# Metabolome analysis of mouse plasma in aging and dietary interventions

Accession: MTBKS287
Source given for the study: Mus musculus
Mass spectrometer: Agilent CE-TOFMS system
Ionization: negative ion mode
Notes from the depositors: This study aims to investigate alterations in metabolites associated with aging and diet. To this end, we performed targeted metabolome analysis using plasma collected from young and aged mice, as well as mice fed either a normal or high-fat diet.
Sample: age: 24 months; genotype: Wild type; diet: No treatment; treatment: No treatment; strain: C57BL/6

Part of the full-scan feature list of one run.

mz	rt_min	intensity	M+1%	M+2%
60.379	9.31	5.1e3	-	-
120.984	9.31	2.4e3	-	-
121.228	9.31	2.3e3	-	-
59.980	9.32	1.7e4	-	-
92.133	9.32	1.1e4	-	-
120.185	9.32	7.5e3	-	-
92.162	9.32	5.7e3	-	-
60.428	9.32	4.5e3	-	-
61.113	9.32	2.8e3	-	-
124.036	9.32	2.5e3	-	-
60.963	9.33	2.5e3	-	-
106.021	9.34	1.7e3	-	-
59.630	9.36	1.5e4	-	-
121.766	9.36	1.5e3	-	-
61.136	9.37	2.6e3	-	-
61.158	9.37	2.5e3	-	-
120.997	9.37	2.4e3	-	-
61.614	9.37	1.7e3	-	-
61.532	9.39	1.8e3	-	-
123.990	9.40	2.2e3	-	-
118.933	9.40	1.7e3	-	-
194.989	9.41	1.9e3	-	-
92.605	9.42	1.7e3	-	-
96.974	9.43	6.0e3	-	-
60.750	9.43	3.2e3	-	-
194.984	9.43	3.2e3	-	-
294.982	9.43	3.0e3	-	-
98.968	9.43	2.0e3	-	-
141.014	9.43	1.9e3	-	-
344.977	9.43	1.8e3	-	-
150.044	9.43	1.6e3	-	-
120.818	9.44	2.7e3	-	-
60.492	9.46	4.0e3	-	-
60.836	9.46	2.7e3	-	-
59.914	9.48	8.4e3	-	-
120.422	9.48	4.2e3	-	-
121.586	9.48	1.6e3	-	-
92.133	9.49	1.1e4	-	-
59.585	9.50	1.7e4	-	-
60.877	9.50	2.5e3	-	-
